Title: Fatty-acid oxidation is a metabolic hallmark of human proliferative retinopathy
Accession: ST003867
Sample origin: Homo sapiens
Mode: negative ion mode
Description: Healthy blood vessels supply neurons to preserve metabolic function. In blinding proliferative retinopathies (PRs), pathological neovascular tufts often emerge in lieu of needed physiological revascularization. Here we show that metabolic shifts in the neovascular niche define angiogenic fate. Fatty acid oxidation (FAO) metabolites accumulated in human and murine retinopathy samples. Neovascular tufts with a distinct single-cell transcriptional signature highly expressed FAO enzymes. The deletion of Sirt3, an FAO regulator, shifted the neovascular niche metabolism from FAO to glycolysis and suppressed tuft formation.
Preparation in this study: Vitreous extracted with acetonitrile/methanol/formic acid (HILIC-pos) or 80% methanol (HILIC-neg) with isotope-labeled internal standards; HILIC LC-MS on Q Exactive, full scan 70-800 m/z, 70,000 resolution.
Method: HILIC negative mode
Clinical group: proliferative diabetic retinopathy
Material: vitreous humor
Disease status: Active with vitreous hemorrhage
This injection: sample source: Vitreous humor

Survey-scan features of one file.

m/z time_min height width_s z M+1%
173.962 14.13 1.6e5 16 - -
141.017 14.14 1.7e6 4 - -
108.996 14.14 9.7e5 4 - -
254.020 14.14 1.4e5 54 - -
175.051 14.14 1.3e5 6 - -
554.372 14.15 1.7e5 31 - -
173.009 14.17 3.3e5 49 - -
108.996 14.17 9.4e5 2 - -
599.381 14.17 1.4e5 38 - -
364.239 14.18 1.6e5 34 - -
141.017 14.18 1.7e6 2 - -
512.331 14.18 3.9e5 40 - -
175.050 14.18 1.3e5 14 - -
485.313 14.19 5.4e5 39 1 24
119.017 14.19 4.3e5 8 - -
315.254 14.19 3.6e5 9 1 26
105.019 14.19 3.1e5 39 - -
494.302 14.19 3.1e5 59 - -
96.976 14.19 2.8e5 64 - -
365.223 14.19 1.6e5 40 - -
467.302 14.19 1.5e5 23 - -
90.986 14.19 1.3e5 9 - -
511.328 14.20 1.4e6 44 - -
212.065 14.20 2.7e5 40 - -
175.036 14.20 1.5e5 10 - -
310.036 14.21 2.2e5 32 - -
89.024 14.21 1.6e6 4 - -
177.040 14.21 7.6e5 18 1 8
407.281 14.22 7.2e5 49 - -
433.297 14.22 7.1e5 43 1 23
96.977 14.22 3.8e5 158 - -
215.074 14.22 1.9e5 54 - -
390.255 14.22 1.8e5 43 1 14
691.387 14.22 1.4e5 27 1 34
307.098 14.22 6.3e5 15 - -
425.292 14.22 3.0e5 41 - -
77.970 14.23 1.4e5 43 - -
212.067 14.23 2.5e5 11 - -
497.276 14.24 1.5e5 24 - -
108.996 14.24 1.0e6 5 - -
95.980 14.24 4.9e5 12 - -
212.083 14.24 2.3e5 32 - -
449.292 14.24 1.8e5 38 - -
408.284 14.24 1.6e5 32 - -
172.951 14.25 3.6e5 3 - -
233.155 14.28 1.8e5 11 - -
192.070 14.28 1.7e5 52 - -
172.950 14.28 3.2e5 8 - -
141.017 14.29 1.5e6 3 - -
175.051 14.29 1.6e5 14 - -
141.017 14.31 1.6e6 1 - -
119.017 14.31 4.0e5 23 - -
89.024 14.32 1.7e6 4 - -
173.962 14.32 1.4e5 4 - -
205.160 14.32 1.6e5 6 - -
108.996 14.33 1.0e6 4 - -
493.318 14.33 1.7e5 28 1 31
173.962 14.35 1.5e5 8 - -
212.086 14.37 2.7e5 60 - -
141.017 14.38 1.7e6 8 - -
172.951 14.38 3.4e5 6 - -
172.951 14.42 3.6e5 9 - -
108.996 14.42 8.9e5 5 - -
177.040 14.44 7.5e5 47 - -
514.302 14.44 2.7e5 39 1 24
175.035 14.44 1.5e5 16 - -
76.970 14.44 1.4e6 4 - -
199.170 14.45 1.5e5 12 - -
172.951 14.45 3.3e5 11 - -
175.037 14.45 1.4e5 5 - -
175.051 14.46 1.4e5 7 - -
175.050 14.48 1.4e5 12 - -
116.072 14.48 1.4e5 57 - -
136.991 14.49 3.1e5 7 - -
265.148 14.50 5.4e5 5 1 13
108.996 14.50 8.5e5 6 - -
175.035 14.50 1.6e5 9 - -
277.184 14.51 1.4e5 7 - -
86.000 14.51 3.8e5 13 - -
337.206 14.52 1.6e5 4 - -
492.286 14.52 1.4e5 45 - -
311.169 14.53 3.3e5 6 1 21
172.952 14.53 3.2e5 4 - -
325.185 14.56 2.8e5 7 1 23
253.217 14.58 1.5e5 4 1 22
108.996 14.58 9.1e5 3 - -
227.202 14.59 8.2e5 5 1 16
339.200 14.59 3.0e5 6 - -
86.000 14.59 4.7e5 6 - -
293.180 14.59 4.3e5 4 1 18
305.216 14.59 3.3e5 11 - -
172.951 14.59 3.0e5 5 - -
313.042 14.59 2.0e5 71 - -
274.060 14.60 4.7e5 75 - -
352.038 14.60 4.2e5 96 - -
307.195 14.61 1.6e5 4 1 13
86.000 14.62 4.9e5 1 - -
319.232 14.63 2.3e5 13 - -
86.000 14.64 5.2e5 1 - -
76.970 14.64 1.1e6 1 - -
